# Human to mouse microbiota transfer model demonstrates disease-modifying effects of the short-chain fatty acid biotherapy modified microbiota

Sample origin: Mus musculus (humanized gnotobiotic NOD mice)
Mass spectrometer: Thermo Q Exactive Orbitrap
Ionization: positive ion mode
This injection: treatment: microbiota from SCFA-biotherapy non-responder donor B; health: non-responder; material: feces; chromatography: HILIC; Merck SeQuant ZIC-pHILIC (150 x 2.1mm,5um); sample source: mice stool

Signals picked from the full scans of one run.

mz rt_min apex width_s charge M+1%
366.2037 7.66 1.8e6 7 - -
345.2138 7.66 1.8e6 20 - -
262.1077 7.66 1.8e6 13 - -
315.1549 7.66 1.8e6 86 - -
444.2959 7.66 1.7e6 5 - -
208.1338 7.66 1.7e6 5 - -
352.1883 7.66 1.6e6 8 - -
275.1608 7.66 1.6e6 8 - -
496.3047 7.66 1.6e6 6 - -
266.1392 7.66 1.6e6 15 - -
281.1150 7.66 1.5e6 12 - -
361.1744 7.66 1.5e6 9 - -
641.3281 7.66 1.5e6 8 - -
318.2035 7.66 1.4e6 9 - -
433.1980 7.66 1.4e6 8 - -
234.1132 7.66 1.4e6 5 - -
192.1024 7.66 1.4e6 5 - -
272.1494 7.66 1.4e6 34 - -
450.2947 7.66 1.3e6 5 - -
409.1980 7.66 1.3e6 12 - -
343.1298 7.66 1.3e6 11 - -
422.1814 7.66 1.1e6 9 - -
255.1342 7.68 4.7e6 19 - -
325.1390 7.68 4.4e6 30 - -
317.1132 7.68 4.3e6 14 1 33
341.1705 7.68 3.9e6 26 - -
329.1137 7.68 3.2e6 8 - -
484.3024 7.68 3.0e6 5 - -
350.1739 7.68 2.9e6 5 - -
321.2175 7.68 2.7e6 10 - -
353.1704 7.68 2.6e6 12 - -
269.1499 7.68 2.4e6 12 - -
365.1714 7.68 2.3e6 12 - -
432.2427 7.68 2.3e6 10 - -
443.1617 7.68 2.3e6 9 - -
549.2935 7.68 2.3e6 10 - -
174.1130 7.68 2.2e6 11 - -
250.1443 7.68 2.2e6 5 - -
304.1878 7.68 2.1e6 12 - -
423.1774 7.68 2.0e6 17 - -
333.1443 7.68 1.8e6 9 - -
449.1932 7.68 1.8e6 15 - -
304.1187 7.68 1.6e6 16 - -
407.1825 7.68 1.5e6 11 - -
336.1927 7.68 1.5e6 18 - -
276.0892 7.68 1.5e6 56 - -
197.1291 7.68 1.2e6 9 - -
319.2028 7.68 1.2e6 9 - -
330.2044 7.68 1.1e6 7 - -
267.1347 7.69 4.7e6 14 - -
339.1543 7.69 3.7e6 18 - -
216.1237 7.69 3.2e6 24 - -
186.1133 7.69 2.7e6 28 - -
263.1036 7.69 2.5e6 10 - -
218.1393 7.69 2.4e6 9 - -
253.1805 7.69 2.2e6 8 - -
475.2291 7.69 2.0e6 4 - -
320.1132 7.69 2.0e6 12 - -
242.1392 7.69 1.9e6 12 - -
258.1233 7.69 1.7e6 4 - -
200.1289 7.69 1.7e6 13 - -
452.1564 7.69 1.6e6 14 - -
196.0612 7.69 1.5e6 7 - -
535.2776 7.69 1.5e6 5 - -
317.1506 7.69 1.4e6 4 - -
329.1714 7.69 1.4e6 18 - -
192.0872 7.69 1.3e6 10 - -
133.1015 7.69 1.2e6 4 - -
385.2132 7.69 1.1e6 5 - -
248.0927 7.71 6.2e6 12 - -
218.0931 7.71 5.5e6 7 1 21
367.1502 7.71 5.1e6 12 - -
252.1236 7.71 4.6e6 14 - -
327.1553 7.71 4.4e6 10 - -
265.1187 7.71 3.3e6 73 - -
283.1081 7.71 3.3e6 8 - -
197.0928 7.71 3.0e6 14 - -
230.1394 7.71 2.8e6 18 - -
409.1649 7.71 2.3e6 12 - -
222.0781 7.71 2.2e6 51 - -
213.1075 7.71 1.9e6 48 - -
274.1757 7.71 1.7e6 7 - -
232.1549 7.71 1.7e6 15 - -
287.1608 7.71 1.5e6 117 - -
227.1509 7.71 1.4e6 7 - -
195.0659 7.71 1.4e6 16 - -
235.1696 7.71 1.3e6 5 - -
348.1455 7.71 1.1e6 5 - -
308.1727 7.72 5.6e6 10 - -
258.1343 7.72 5.4e6 12 - -
415.1282 7.72 2.9e6 11 - -
156.0659 7.72 2.4e6 7 - -
118.0866 7.72 2.3e6 10 - -
248.1035 7.72 1.9e6 12 - -
152.0710 7.74 6.0e6 11 - -
238.1192 7.74 5.6e6 10 - -
142.0979 7.74 3.2e6 9 - -
385.1613 7.74 1.8e6 14 - -
364.2235 7.74 1.6e6 14 - -
332.2799 7.74 1.2e6 13 - -
658.1986 7.75 5.5e6 20 1 36
408.3115 7.75 5.1e6 9 1 43
281.1499 7.75 4.0e6 23 - -
339.1073 7.75 2.6e6 9 - -
295.0798 7.75 2.5e6 11 - -
373.2741 7.75 2.5e6 9 - -
98.0602 7.75 2.0e6 11 - -
282.0971 7.75 1.8e6 29 - -
260.2589 7.75 1.6e6 12 - -
174.1495 7.77 4.5e6 12 - -
366.1776 7.77 2.2e6 35 - -
240.0986 7.77 2.0e6 10 - -
147.0768 7.77 1.8e6 15 - -
99.0443 7.77 1.6e6 9 - -
195.1135 7.77 1.4e6 5 - -
355.2638 7.77 1.3e6 5 - -
298.1280 7.79 4.9e6 30 - -
284.1265 7.79 3.6e6 15 - -
345.1133 7.79 2.6e6 10 - -
264.1088 7.79 1.7e6 15 - -
368.1494 7.79 1.4e6 15 - -
354.1187 7.79 1.3e6 28 - -
181.0979 7.79 1.2e6 7 - -
280.1547 7.79 1.2e6 15 - -
224.1126 7.79 1.2e6 10 - -
348.1653 7.79 1.2e6 24 - -
311.1608 7.80 4.9e6 19 - -
628.1874 7.80 3.2e6 34 - -
128.0709 7.80 3.1e6 26 - -
321.1447 7.80 2.6e6 29 - -
375.1758 7.80 1.7e6 15 - -
282.1191 7.80 1.5e6 10 - -
207.0660 7.80 1.4e6 17 - -
414.1748 7.80 1.3e6 17 - -
359.1815 7.80 1.3e6 36 - -
140.0823 7.82 3.5e6 10 - -
346.1495 7.82 2.4e6 29 - -
290.1027 7.82 2.2e6 20 - -
278.1130 7.82 2.2e6 8 - -
412.1601 7.82 2.1e6 36 - -
369.1301 7.82 1.5e6 11 - -
130.1594 7.82 1.2e6 5 - -
158.0816 7.83 5.6e6 46 - -
405.1660 7.83 1.6e6 39 - -
227.1279 7.83 1.3e6 39 - -
432.1504 7.85 2.0e6 45 - -
362.1238 7.86 3.8e6 30 - -
406.1717 7.86 2.0e6 21 - -
316.1906 7.88 3.7e6 15 - -
248.1498 7.88 3.3e6 27 - -
234.0878 7.88 2.4e6 13 - -
214.0714 7.88 2.2e6 32 - -
227.0925 7.88 1.8e6 55 - -
493.1413 7.88 1.5e6 11 - -
294.1331 7.89 5.4e6 16 - -
266.1026 7.89 4.1e6 44 - -
239.1031 7.89 2.9e6 16 - -
333.1567 7.89 2.8e6 16 - -
166.0868 7.89 2.7e6 24 - -
260.0925 7.89 2.7e6 18 - -
255.0868 7.89 2.6e6 24 - -
235.0605 7.89 2.0e6 17 - -
467.2512 7.89 1.6e6 39 - -
285.0956 7.89 1.5e6 51 - -
311.0746 7.89 1.3e6 50 - -
267.0979 7.89 1.3e6 42 - -
243.1175 7.89 1.3e6 17 - -
324.1078 7.91 2.0e6 20 - -
173.0927 7.91 2.0e6 12 - -
237.0980 7.91 1.7e6 17 - -
180.1021 7.91 1.6e6 17 - -
190.0869 7.91 1.6e6 11 - -
263.0779 7.91 1.5e6 15 - -
153.0550 7.91 1.3e6 15 - -
198.0878 7.92 4.3e6 12 - -
331.1986 7.92 2.6e6 28 - -
314.1405 7.92 1.2e6 32 - -
455.1171 7.94 3.1e6 16 - -
120.0559 7.94 2.8e6 10 - -
238.1442 7.94 2.0e6 17 - -
124.0298 7.94 1.5e6 8 - -
167.0344 7.94 1.1e6 10 - -
134.0815 7.95 4.5e6 11 - -
269.1621 7.95 4.0e6 23 - -
397.2336 7.95 2.3e6 17 - -
435.1767 7.95 2.0e6 19 - -
301.0870 7.95 1.8e6 17 - -
223.0607 7.95 1.7e6 14 - -
210.0878 7.95 1.6e6 14 - -
261.1450 7.95 1.6e6 25 - -
205.0979 7.95 1.5e6 18 - -
259.0812 7.95 1.3e6 15 - -
279.1079 7.95 1.2e6 17 - -
233.1029 7.97 3.8e6 22 - -
236.1035 7.98 4.3e6 23 - -
272.0638 7.98 1.4e6 27 - -
556.1561 7.98 1.2e6 17 - -
245.1031 8.00 2.8e6 24 - -
358.1491 8.00 2.7e6 44 - -
236.1285 8.00 2.0e6 19 - -
